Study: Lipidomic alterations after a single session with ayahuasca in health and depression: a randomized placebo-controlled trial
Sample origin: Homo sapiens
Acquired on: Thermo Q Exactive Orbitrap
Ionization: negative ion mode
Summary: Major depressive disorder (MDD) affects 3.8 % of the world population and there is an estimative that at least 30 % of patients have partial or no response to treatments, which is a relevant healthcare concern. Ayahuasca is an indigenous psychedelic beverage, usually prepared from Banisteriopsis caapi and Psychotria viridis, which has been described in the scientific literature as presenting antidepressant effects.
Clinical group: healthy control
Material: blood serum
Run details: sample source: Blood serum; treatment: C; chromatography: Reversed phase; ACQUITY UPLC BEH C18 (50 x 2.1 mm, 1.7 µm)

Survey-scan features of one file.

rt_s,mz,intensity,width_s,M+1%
342,111.0200,8.4e4,29,-
343,361.0119,1.1e5,25,-
343,415.3064,9.6e4,5,-
343,189.9795,8.8e4,6,-
343,286.9509,7.1e4,12,-
343,149.0094,6.9e4,19,-
343,229.0446,6.8e4,13,-
344,146.9598,1.3e5,20,-
344,221.9993,1.1e5,142,-
345,147.9629,2.1e5,56,-
345,146.9709,1.2e5,17,-
345,654.8078,6.9e4,8,-
345,360.1928,1.0e5,7,-
345,356.9770,9.1e4,8,-
345,129.0193,7.4e4,19,-
346,125.8999,1.1e5,11,-
346,141.0626,1.1e5,15,-
346,336.8936,7.9e4,17,-
346,347.1713,7.0e4,4,-
347,523.2560,1.0e5,5,-
347,301.0773,7.9e4,9,-
347,508.8126,7.6e4,14,-
347,447.2709,9.2e4,7,-
347,457.2296,7.6e4,4,-
347,347.8779,7.4e4,9,-
347,189.0073,7.2e4,37,-
348,421.2990,1.4e5,7,-
348,375.1662,8.8e4,5,-
348,161.0454,7.6e4,21,-
348,425.2757,6.8e4,4,-
349,366.2705,2.1e5,7,-
349,689.5573,1.5e5,7,-
349,690.5595,1.1e5,3,-
349,230.0280,7.3e4,21,-
349,451.8752,7.1e4,15,-
349,301.1654,7.1e4,4,-
350,283.2514,1.4e5,6,-
350,127.0764,8.4e4,23,-
350,147.0131,7.5e4,59,-
350,391.3055,7.2e4,4,-
350,373.1866,9.2e4,40,-
350,136.8630,9.1e4,26,-
350,619.3003,8.2e4,9,-
350,389.1821,7.5e4,12,-
350,147.9701,7.4e4,12,-
350,522.2385,6.9e4,19,-
351,141.0114,2.5e5,12,-
351,344.9988,9.8e4,62,-
351,410.1623,8.0e4,5,-
351,290.9058,6.8e4,13,-
352,234.9286,9.6e4,79,-
352,313.1294,6.8e4,11,-
353,371.8681,1.3e5,37,-
353,116.0797,7.6e4,47,-
353,145.0869,7.2e4,11,-
354,568.9475,8.1e4,4,-
354,214.1895,6.9e4,7,-
355,146.9718,1.4e5,26,-
355,248.0798,1.2e5,30,-
356,217.0170,1.4e5,56,-
356,173.0453,9.6e4,17,-
356,229.0446,7.8e4,15,-
357,433.9551,1.2e5,42,-
357,336.9517,9.0e4,30,-
357,275.0263,8.7e4,74,-
357,225.1495,6.8e4,8,-
358,391.3057,9.6e4,7,-
358,183.0046,9.1e4,26,-
358,355.0104,8.1e4,15,-
358,359.2074,6.8e4,9,-
359,378.9848,9.8e4,50,-
359,182.9885,9.4e4,45,-
360,415.3064,1.5e5,9,-
360,146.9721,1.4e5,4,-
360,543.2291,7.7e4,14,-
360,469.3109,7.6e4,23,-
360,146.9183,7.6e4,41,-
360,492.2462,7.3e4,18,-
361,216.9857,8.1e4,9,-
361,253.1443,8.0e4,20,-
361,341.1959,6.9e4,7,-
361,141.0612,1.3e5,48,-
361,227.0924,7.9e4,7,-
362,318.0366,1.1e5,40,-
363,141.0122,2.3e5,13,-
363,188.8975,2.1e5,118,-
363,217.0861,1.4e5,10,-
363,176.9809,9.8e4,76,-
363,225.1133,9.6e4,40,-
363,412.8738,8.7e4,18,-
363,147.9701,6.8e4,11,-
364,309.2799,2.0e5,7,-
364,347.8782,9.1e4,50,-
364,591.2792,8.2e4,21,-
364,327.2539,7.3e4,40,-
364,141.0114,2.6e5,26,-
365,437.2759,1.6e5,27,-
365,197.1185,7.8e4,4,-
365,259.1554,7.1e4,7,-
366,216.9175,1.6e5,46,-
366,157.0355,8.2e4,36,-
367,218.9631,6.8e4,27,-
368,480.3091,1.6e5,7,-
368,146.9598,1.4e5,19,-
368,285.2072,7.8e4,21,-
368,539.3463,7.0e4,7,-
368,375.1662,7.0e4,31,-
369,209.9689,4.6e5,153,-
369,423.3842,1.0e5,110,-
369,352.9488,8.5e4,13,-
369,169.0169,7.3e4,37,-
369,299.1861,6.8e4,12,-
369,141.0263,6.8e4,30,-
370,140.9733,1.1e5,12,-
372,149.0607,8.2e4,55,-
372,490.8726,7.8e4,21,-
372,361.1867,7.0e4,15,-
372,216.9196,1.3e5,7,-
372,229.0445,7.4e4,15,-
372,222.9763,7.0e4,7,-
372,418.9129,6.8e4,7,-
373,412.8737,7.7e4,12,-
373,372.8653,7.6e4,34,-
373,136.8630,7.0e4,12,-
373,301.1655,6.8e4,26,-
373,316.9246,6.8e4,8,-
375,604.3615,1.4e5,9,-
375,142.0120,8.2e4,45,-
375,161.0455,7.0e4,8,-
375,298.1562,6.8e4,10,-
375,217.0890,1.4e5,82,-
375,118.9182,7.6e4,34,-
375,817.5787,7.2e4,28,-
376,183.0046,8.9e4,8,-
376,187.1339,8.6e4,40,-
376,209.0043,8.5e4,32,-
377,319.0334,7.9e4,12,-
377,223.7984,7.7e4,6,-
378,216.9888,1.5e5,59,-
378,171.0200,1.3e5,15,-
378,259.1550,9.6e4,5,-
378,140.9862,8.9e4,33,-
378,127.0764,8.9e4,15,-
378,229.1440,6.8e4,7,-
378,217.0860,1.3e5,26,-
379,227.0925,7.6e4,13,-
379,245.1029,6.8e4,4,-
380,355.0104,1.1e5,29,-
380,213.1134,7.2e4,12,-
380,844.6056,7.0e4,4,-
380,300.2625,9.2e4,71,-
380,387.2025,7.5e4,26,-
380,333.1553,6.9e4,16,-
381,403.3062,2.2e5,6,-
381,469.8851,1.5e5,98,-
381,142.0120,8.1e4,11,-
381,173.0454,7.9e4,14,-
382,141.0113,2.8e5,12,-
382,217.0170,1.3e5,97,-
382,249.1496,1.1e5,152,-
382,569.2223,7.4e4,7,-
383,364.9280,9.5e4,26,-
383,213.0767,6.9e4,6,-
383,211.9313,7.6e4,12,-
383,171.0663,7.4e4,48,-
384,357.1918,1.1e5,64,-
384,219.9990,1.0e5,36,-
384,428.9148,7.9e4,21,-
384,413.2205,7.3e4,7,-
384,229.1078,7.1e4,36,-
384,113.0245,6.9e4,6,-
385,508.3569,7.0e4,5,-
386,148.9700,3.0e5,149,-
386,140.9717,1.4e5,26,-
386,274.9620,8.9e4,28,-
386,146.9187,7.6e4,20,-
386,358.9511,7.6e4,8,-
387,125.0431,8.2e4,29,-
388,146.9714,1.3e5,23,-
388,122.0247,7.2e4,23,-
389,141.0115,2.6e5,16,-
389,190.8945,1.7e5,118,-
389,142.9097,8.8e4,75,-
389,343.1758,7.4e4,54,-
389,217.1080,7.0e4,14,-
389,112.0016,1.2e5,25,-
389,122.0328,1.0e5,19,-
390,290.9058,1.0e5,24,-
390,256.9578,7.8e4,4,-
390,490.8725,7.6e4,10,-
390,165.0408,6.9e4,12,-
390,396.1464,6.7e4,6,-
391,330.9558,1.5e5,6,-
391,146.9722,1.4e5,23,-
391,129.0193,8.3e4,23,-
391,222.9765,7.5e4,5,-
391,139.0764,7.4e4,18,-
391,136.8630,8.4e4,10,-
391,216.9858,7.5e4,10,-
392,373.1864,8.3e4,10,-
